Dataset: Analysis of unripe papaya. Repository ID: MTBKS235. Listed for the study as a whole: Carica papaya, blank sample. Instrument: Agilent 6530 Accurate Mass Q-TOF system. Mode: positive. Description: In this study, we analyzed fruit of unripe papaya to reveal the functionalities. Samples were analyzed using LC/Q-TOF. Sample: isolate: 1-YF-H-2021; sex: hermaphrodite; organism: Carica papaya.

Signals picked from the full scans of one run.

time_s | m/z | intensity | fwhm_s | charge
551 | 99.926 | 1.3e3 | 25 | -
552 | 249.997 | 2.0e3 | 3 | -
553 | 140.954 | 2.3e3 | 16 | -
553 | 186.961 | 1.3e3 | 3 | -
553 | 99.968 | 1.3e3 | 13 | -
554 | 111.984 | 1.4e3 | 53 | -
554 | 154.967 | 1.2e3 | 12 | -
554 | 122.053 | 2.9e3 | 21 | -
555 | 172.972 | 1.3e3 | 6 | -
556 | 186.958 | 1.6e3 | 2 | -
556 | 100.936 | 1.3e3 | 2 | -
558 | 112.958 | 1.6e3 | 13 | -
558 | 133.067 | 2.2e3 | 7 | -
558 | 142.962 | 2.2e3 | 57 | -
558 | 116.053 | 1.4e3 | 14 | -
559 | 186.963 | 1.6e3 | 5 | -
559 | 139.963 | 1.8e3 | 3 | -
559 | 959.963 | 1.9e3 | 21 | -
561 | 121.138 | 1.6e3 | 3 | -
561 | 124.962 | 1.2e3 | 5 | -
562 | 139.967 | 1.6e3 | 1 | -
562 | 172.972 | 1.6e3 | 4 | -
563 | 182.983 | 3.0e3 | 18 | -
564 | 191.952 | 1.3e3 | 2 | -
565 | 122.054 | 2.8e3 | 21 | -
565 | 139.965 | 2.0e3 | 28 | -
566 | 98.977 | 1.2e3 | 2 | -
566 | 131.930 | 1.6e3 | 34 | -
567 | 249.993 | 1.9e3 | 2 | -
568 | 159.968 | 1.2e3 | 20 | -
568 | 182.983 | 3.1e3 | 54 | -
570 | 191.955 | 1.5e3 | 4 | -
570 | 172.975 | 1.2e3 | 3 | -
571 | 249.995 | 2.5e3 | 34 | -
571 | 176.027 | 1.2e3 | 6 | -
572 | 99.968 | 1.2e3 | 14 | -
573 | 156.971 | 1.3e3 | 9 | -
573 | 100.933 | 1.2e3 | 3 | -
573 | 59.050 | 1.2e3 | 3 | -
574 | 172.970 | 1.2e3 | 3 | -
575 | 111.984 | 1.3e3 | 19 | -
575 | 204.984 | 1.4e3 | 22 | -
575 | 98.981 | 1.3e3 | 2 | -
575 | 186.958 | 1.7e3 | 5 | -
576 | 154.966 | 1.2e3 | 2 | -
576 | 199.998 | 1.7e3 | 3 | -
576 | 186.962 | 1.3e3 | 4 | -
577 | 112.957 | 1.6e3 | 18 | -
577 | 100.933 | 1.4e3 | 2 | -
580 | 154.966 | 1.2e3 | 6 | -
580 | 143.959 | 1.7e3 | 16 | -
580 | 99.969 | 1.4e3 | 5 | -
581 | 117.935 | 1.8e3 | 31 | -
581 | 112.959 | 1.4e3 | 6 | -
581 | 159.972 | 1.2e3 | 3 | -
582 | 186.960 | 1.5e3 | 1 | -
582 | 172.973 | 1.3e3 | 8 | -
582 | 140.955 | 2.3e3 | 11 | -
583 | 98.977 | 1.4e3 | 4 | -
583 | 121.139 | 1.5e3 | 8 | -
583 | 98.971 | 1.5e3 | 2 | -
583 | 100.935 | 1.3e3 | 7 | -
584 | 176.026 | 1.2e3 | 7 | -
585 | 172.970 | 1.2e3 | 5 | -
587 | 191.954 | 1.9e3 | 23 | -
588 | 112.956 | 1.6e3 | 7 | -
589 | 122.053 | 2.8e3 | 21 | -
589 | 100.933 | 1.2e3 | 3 | -
590 | 189.966 | 1.4e3 | 2 | -
590 | 99.927 | 1.2e3 | 14 | -
591 | 249.995 | 2.3e3 | 20 | -
592 | 128.952 | 3.0e3 | 122 | -
592 | 176.026 | 1.2e3 | 3 | -
592 | 139.966 | 1.7e3 | 7 | -
595 | 191.957 | 1.4e3 | 5 | -
595 | 176.029 | 1.2e3 | 3 | -
595 | 156.971 | 1.3e3 | 5 | -
596 | 191.953 | 1.2e3 | 2 | -
596 | 99.968 | 1.4e3 | 16 | -
597 | 113.963 | 2.0e3 | 118 | -
597 | 89.940 | 1.2e3 | 6 | -
598 | 142.961 | 1.8e3 | 3 | -
598 | 694.140 | 1.4e3 | 20 | -
598 | 204.982 | 1.3e3 | 5 | -
599 | 959.964 | 2.0e3 | 21 | -
599 | 191.953 | 1.6e3 | 2 | -
599 | 98.972 | 1.3e3 | 1 | -
599 | 130.926 | 1.2e3 | 14 | -
599 | 139.969 | 1.3e3 | 2 | -
599 | 156.971 | 1.2e3 | 5 | -
602 | 133.067 | 2.4e3 | 5 | -
602 | 116.053 | 1.7e3 | 5 | -
602 | 139.965 | 1.6e3 | 7 | -
603 | 191.953 | 1.8e3 | 3 | -
603 | 186.961 | 1.5e3 | 1 | -
603 | 99.968 | 1.3e3 | 14 | -
603 | 156.971 | 1.3e3 | 9 | -
603 | 959.964 | 2.1e3 | 21 | -
604 | 100.937 | 1.6e3 | 2 | -
604 | 112.957 | 1.8e3 | 97 | -
604 | 131.930 | 1.7e3 | 24 | -
604 | 139.969 | 1.2e3 | 3 | -
604 | 159.969 | 1.2e3 | 4 | -
606 | 158.001 | 2.8e3 | 5 | -
607 | 154.967 | 1.2e3 | 5 | -
608 | 186.965 | 1.4e3 | 1 | -
608 | 100.933 | 1.2e3 | 5 | -
610 | 139.965 | 1.7e3 | 10 | -
610 | 186.962 | 1.2e3 | 2 | -
611 | 98.979 | 1.3e3 | 3 | -
611 | 249.996 | 2.5e3 | 9 | -
612 | 186.962 | 1.5e3 | 1 | -
614 | 131.931 | 1.5e3 | 4 | -
614 | 100.932 | 1.5e3 | 6 | -
615 | 121.138 | 1.7e3 | 16 | -
616 | 172.972 | 1.3e3 | 3 | -
618 | 142.962 | 1.8e3 | 14 | -
618 | 694.144 | 1.2e3 | 2 | -
618 | 249.997 | 2.1e3 | 3 | -
618 | 139.971 | 1.4e3 | 2 | -
618 | 142.053 | 1.3e3 | 6 | -
619 | 154.967 | 1.3e3 | 9 | -
620 | 186.964 | 1.3e3 | 3 | -
622 | 186.959 | 1.5e3 | 3 | -
623 | 694.141 | 1.3e3 | 4 | -
624 | 200.000 | 2.2e3 | 66 | -
624 | 191.954 | 1.7e3 | 28 | -
624 | 98.978 | 1.4e3 | 2 | -
624 | 100.933 | 1.2e3 | 12 | -
624 | 116.053 | 2.1e3 | 3 | -
624 | 99.968 | 1.4e3 | 13 | -
624 | 159.970 | 1.3e3 | 15 | -
625 | 130.966 | 2.8e3 | 44 | -
625 | 959.964 | 2.1e3 | 21 | -
626 | 172.970 | 1.2e3 | 2 | -
626 | 114.982 | 1.9e3 | 54 | -
626 | 143.959 | 1.6e3 | 44 | -
626 | 130.924 | 1.2e3 | 2 | -
627 | 204.985 | 1.2e3 | 8 | -
627 | 176.027 | 1.2e3 | 5 | -
628 | 143.961 | 1.4e3 | 6 | -
629 | 139.965 | 1.9e3 | 10 | -
630 | 172.971 | 1.2e3 | 3 | -
631 | 112.960 | 1.5e3 | 2 | -
632 | 87.925 | 1.8e3 | 57 | -
632 | 139.967 | 1.5e3 | 4 | -
633 | 117.937 | 1.5e3 | 2 | -
633 | 143.033 | 1.2e3 | 3 | -
633 | 142.053 | 1.2e3 | 4 | -
633 | 156.971 | 1.2e3 | 3 | -
635 | 130.966 | 2.5e3 | 32 | -
635 | 100.935 | 1.6e3 | 7 | -
637 | 189.964 | 1.2e3 | 3 | -
637 | 122.053 | 2.6e3 | 21 | -
637 | 249.995 | 2.2e3 | 6 | -
638 | 176.026 | 1.2e3 | 5 | -
638 | 117.935 | 1.9e3 | 6 | -
639 | 139.967 | 1.5e3 | 3 | -
639 | 156.973 | 1.2e3 | 2 | -
640 | 184.983 | 1.3e3 | 9 | -
640 | 100.936 | 1.4e3 | 2 | -
641 | 159.969 | 1.2e3 | 5 | -
641 | 139.964 | 1.8e3 | 10 | -
642 | 172.973 | 1.6e3 | 2 | -
642 | 154.966 | 1.4e3 | 17 | -
643 | 191.952 | 1.6e3 | 2 | -
643 | 99.926 | 1.2e3 | 11 | -
644 | 100.937 | 1.2e3 | 2 | -
644 | 131.929 | 1.6e3 | 44 | -
646 | 133.068 | 2.8e3 | 2 | -
646 | 176.028 | 1.3e3 | 14 | -
646 | 199.999 | 2.5e3 | 28 | -
647 | 140.959 | 2.0e3 | 2 | -
647 | 204.983 | 1.2e3 | 6 | -
647 | 98.975 | 1.4e3 | 2 | -
647 | 959.962 | 1.9e3 | 4 | -
648 | 142.962 | 2.1e3 | 29 | -
648 | 139.965 | 1.8e3 | 7 | -
649 | 186.964 | 1.7e3 | 9 | -
649 | 140.955 | 2.9e3 | 85 | -
649 | 199.998 | 1.5e3 | 2 | -
649 | 130.925 | 1.3e3 | 3 | -
651 | 126.966 | 1.2e3 | 2 | -
653 | 184.984 | 1.3e3 | 5 | -
653 | 139.965 | 1.9e3 | 10 | -
653 | 130.925 | 1.3e3 | 2 | -
654 | 159.969 | 1.3e3 | 8 | -
654 | 98.978 | 1.3e3 | 4 | -
655 | 186.963 | 1.4e3 | 6 | -
657 | 191.955 | 1.7e3 | 26 | -
657 | 172.974 | 1.3e3 | 4 | -
658 | 154.967 | 1.6e3 | 4 | -
658 | 98.977 | 1.2e3 | 3 | -
658 | 100.937 | 1.3e3 | 3 | -
660 | 99.927 | 1.3e3 | 9 | -
660 | 694.140 | 1.2e3 | 19 | -
661 | 130.966 | 2.6e3 | 54 | -
663 | 142.962 | 2.3e3 | 15 | -
664 | 122.053 | 2.7e3 | 21 | -
664 | 159.968 | 1.2e3 | 8 | -
664 | 130.926 | 1.2e3 | 11 | -
664 | 143.033 | 1.2e3 | 9 | -
665 | 156.968 | 1.2e3 | 2 | -
665 | 249.995 | 2.5e3 | 27 | -
666 | 959.965 | 2.0e3 | 17 | -
666 | 176.026 | 1.3e3 | 12 | -
666 | 100.936 | 1.5e3 | 6 | -
668 | 199.999 | 2.4e3 | 23 | -
668 | 99.968 | 1.6e3 | 53 | -
668 | 139.966 | 1.7e3 | 11 | -
668 | 172.971 | 1.2e3 | 2 | -
669 | 159.971 | 1.3e3 | 5 | -
669 | 959.963 | 2.0e3 | 21 | -
669 | 143.958 | 1.3e3 | 5 | -
669 | 184.984 | 1.3e3 | 9 | -
669 | 99.925 | 1.3e3 | 7 | -
670 | 98.975 | 1.2e3 | 7 | -
670 | 131.930 | 1.8e3 | 22 | -
670 | 142.962 | 1.8e3 | 10 | -
670 | 204.984 | 1.3e3 | 14 | -
671 | 140.954 | 2.6e3 | 10 | -
672 | 172.973 | 1.4e3 | 11 | -
672 | 113.964 | 1.8e3 | 24 | -
673 | 154.967 | 1.3e3 | 8 | -
673 | 100.936 | 1.2e3 | 5 | -
675 | 139.967 | 1.6e3 | 4 | -
675 | 111.983 | 1.4e3 | 128 | -
675 | 176.025 | 1.3e3 | 2 | -
675 | 156.971 | 1.3e3 | 19 | -
676 | 191.953 | 1.8e3 | 6 | -
677 | 112.960 | 1.5e3 | 4 | -
677 | 143.959 | 1.6e3 | 58 | -
677 | 186.960 | 1.6e3 | 2 | -
677 | 184.984 | 1.2e3 | 5 | -
678 | 158.000 | 3.1e3 | 114 | -
678 | 189.966 | 1.2e3 | 3 | -
679 | 154.968 | 1.3e3 | 9 | -
680 | 186.965 | 1.3e3 | 6 | -
681 | 139.967 | 1.7e3 | 4 | -
681 | 159.970 | 1.3e3 | 8 | -
681 | 98.974 | 1.2e3 | 4 | -
682 | 96.961 | 3.0e3 | 121 | -
684 | 98.979 | 1.3e3 | 6 | -
684 | 176.028 | 1.3e3 | 12 | -
685 | 172.972 | 1.4e3 | 5 | -
686 | 186.963 | 1.6e3 | 2 | -
686 | 122.053 | 2.8e3 | 21 | -
686 | 140.955 | 2.5e3 | 13 | -
688 | 113.965 | 1.9e3 | 3 | -
689 | 114.982 | 1.8e3 | 36 | -
689 | 186.962 | 1.6e3 | 4 | -
689 | 112.959 | 1.5e3 | 5 | -
689 | 100.936 | 1.2e3 | 5 | -
690 | 189.969 | 1.2e3 | 3 | -
690 | 139.965 | 1.7e3 | 12 | -
690 | 112.956 | 1.5e3 | 3 | -
690 | 113.961 | 1.3e3 | 2 | -
690 | 150.044 | 1.3e3 | 2 | -
691 | 176.025 | 1.3e3 | 2 | -
691 | 154.966 | 1.4e3 | 14 | -
692 | 117.935 | 1.8e3 | 98 | -
692 | 131.929 | 1.4e3 | 18 | -
692 | 159.968 | 1.2e3 | 8 | -
692 | 113.963 | 1.8e3 | 8 | -
693 | 186.967 | 1.3e3 | 3 | -
693 | 172.974 | 1.2e3 | 3 | -
694 | 172.971 | 1.3e3 | 6 | -
694 | 204.984 | 1.3e3 | 16 | -
694 | 100.936 | 1.5e3 | 4 | -
696 | 99.926 | 1.2e3 | 7 | -
696 | 142.963 | 2.0e3 | 25 | -
697 | 200.000 | 2.0e3 | 9 | -
698 | 140.952 | 2.8e3 | 2 | -
701 | 139.964 | 1.8e3 | 5 | -
701 | 114.981 | 1.3e3 | 4 | -
701 | 154.967 | 1.5e3 | 12 | -
701 | 143.958 | 1.6e3 | 3 | -
704 | 159.970 | 1.2e3 | 5 | -
704 | 139.966 | 1.5e3 | 8 | -
704 | 143.961 | 1.4e3 | 3 | -
704 | 233.986 | 1.3e3 | 4 | -
705 | 186.962 | 1.4e3 | 5 | -
706 | 249.995 | 2.9e3 | 41 | -
706 | 315.108 | 2.0e3 | 29 | -
707 | 114.984 | 1.5e3 | 6 | -
707 | 204.982 | 1.3e3 | 7 | -
708 | 159.970 | 1.2e3 | 7 | -
708 | 98.975 | 1.2e3 | 5 | -
709 | 331.103 | 1.4e3 | 22 | -
709 | 134.062 | 1.3e3 | 21 | -
709 | 172.973 | 1.3e3 | 7 | -
709 | 186.962 | 1.4e3 | 6 | -
709 | 140.955 | 2.6e3 | 33 | -
710 | 463.975 | 1.5e3 | 25 | -
710 | 189.972 | 1.2e3 | 4 | -
710 | 505.001 | 1.2e3 | 16 | -
711 | 130.925 | 1.4e3 | 50 | -
711 | 142.962 | 2.3e3 | 27 | -
711 | 383.011 | 2.2e3 | 20 | -
712 | 410.058 | 1.2e3 | 7 | -
712 | 114.983 | 1.8e3 | 58 | -
712 | 131.930 | 1.3e3 | 11 | -
712 | 199.999 | 2.4e3 | 18 | -
712 | 130.966 | 2.3e3 | 63 | -
712 | 150.045 | 1.3e3 | 16 | -
713 | 140.957 | 2.0e3 | 3 | -
713 | 91.054 | 1.3e3 | 21 | -
713 | 959.964 | 2.0e3 | 21 | -
713 | 170.044 | 1.5e3 | 14 | -
713 | 98.976 | 1.4e3 | 7 | -
713 | 100.935 | 1.4e3 | 4 | -
714 | 204.984 | 1.4e3 | 12 | -
714 | 384.017 | 1.5e3 | 20 | -
715 | 169.050 | 2.7e3 | 23 | -
716 | 175.976 | 3.1e3 | 206 | -
716 | 159.967 | 1.2e3 | 3 | -
717 | 122.055 | 2.0e3 | 3 | -
719 | 186.960 | 1.3e3 | 2 | -
719 | 122.052 | 2.2e3 | 2 | -
719 | 222.952 | 1.3e3 | 3 | -
720 | 383.012 | 1.8e3 | 8 | -
721 | 159.969 | 1.2e3 | 5 | -
722 | 383.009 | 1.9e3 | 2 | -
722 | 100.933 | 1.6e3 | 6 | -
722 | 154.967 | 1.2e3 | 12 | -
722 | 186.964 | 1.2e3 | 3 | -
724 | 131.930 | 1.4e3 | 8 | -
724 | 204.983 | 1.3e3 | 4 | -
725 | 191.954 | 2.1e3 | 53 | -
725 | 99.927 | 1.3e3 | 24 | -
726 | 184.985 | 1.6e3 | 2 | -
726 | 142.964 | 1.9e3 | 5 | -
726 | 172.973 | 1.3e3 | 6 | -
728 | 158.000 | 2.7e3 | 20 | -
728 | 112.957 | 1.6e3 | 42 | -
728 | 186.962 | 1.5e3 | 2 | -
728 | 159.970 | 1.2e3 | 12 | -
728 | 139.965 | 1.7e3 | 19 | -
731 | 142.962 | 1.9e3 | 9 | -
731 | 122.053 | 2.5e3 | 14 | -
732 | 176.028 | 1.2e3 | 11 | -
733 | 182.983 | 2.9e3 | 26 | -
734 | 116.053 | 2.4e3 | 12 | -
734 | 186.961 | 1.5e3 | 6 | -
734 | 172.974 | 1.4e3 | 2 | -
734 | 152.051 | 1.3e3 | 2 | -
734 | 124.962 | 1.3e3 | 11 | -
734 | 139.963 | 1.5e3 | 2 | -
734 | 150.044 | 1.3e3 | 7 | -
735 | 122.053 | 2.5e3 | 21 | -
735 | 959.963 | 1.9e3 | 5 | -
735 | 154.968 | 1.3e3 | 2 | -
736 | 191.956 | 1.8e3 | 2 | -
736 | 143.959 | 1.7e3 | 9 | -
736 | 222.951 | 1.2e3 | 2 | -
736 | 191.953 | 2.1e3 | 3 | -
736 | 112.961 | 1.2e3 | 1 | -
737 | 172.971 | 1.2e3 | 7 | -
737 | 139.966 | 1.7e3 | 10 | -
738 | 217.956 | 1.3e3 | 55 | -
738 | 694.140 | 1.2e3 | 13 | -
740 | 176.028 | 1.2e3 | 6 | -
740 | 204.982 | 1.3e3 | 4 | -
740 | 154.969 | 1.4e3 | 5 | -
741 | 156.970 | 1.2e3 | 2 | -
743 | 112.957 | 1.6e3 | 9 | -
743 | 204.986 | 1.4e3 | 2 | -
743 | 186.964 | 1.3e3 | 5 | -
743 | 154.966 | 1.2e3 | 2 | -
743 | 142.963 | 1.9e3 | 6 | -
744 | 172.974 | 1.2e3 | 4 | -
745 | 182.983 | 2.9e3 | 8 | -
745 | 130.925 | 1.8e3 | 40 | -
746 | 139.962 | 1.6e3 | 2 | -
746 | 99.926 | 1.5e3 | 25 | -
746 | 189.970 | 1.2e3 | 4 | -
747 | 189.965 | 1.6e3 | 4 | -
747 | 159.969 | 1.3e3 | 15 | -
747 | 204.983 | 1.5e3 | 8 | -
748 | 142.961 | 1.7e3 | 29 | -
749 | 112.960 | 1.3e3 | 3 | -
749 | 157.998 | 1.9e3 | 4 | -
750 | 154.966 | 1.2e3 | 17 | -
750 | 100.934 | 1.2e3 | 3 | -
751 | 139.966 | 1.6e3 | 13 | -
752 | 114.980 | 1.4e3 | 4 | -
753 | 157.966 | 2.1e3 | 28 | -
754 | 959.964 | 1.8e3 | 16 | -
754 | 186.964 | 1.3e3 | 2 | -
754 | 113.963 | 2.0e3 | 31 | -
755 | 159.968 | 1.2e3 | 7 | -
755 | 186.960 | 1.3e3 | 2 | -
756 | 100.932 | 1.2e3 | 3 | -
756 | 150.045 | 1.5e3 | 16 | -
757 | 182.982 | 2.8e3 | 8 | -
757 | 143.959 | 1.4e3 | 28 | -
757 | 237.981 | 1.4e3 | 8 | -
758 | 189.964 | 1.4e3 | 5 | -
758 | 191.954 | 2.6e3 | 22 | -
758 | 959.965 | 1.7e3 | 21 | -
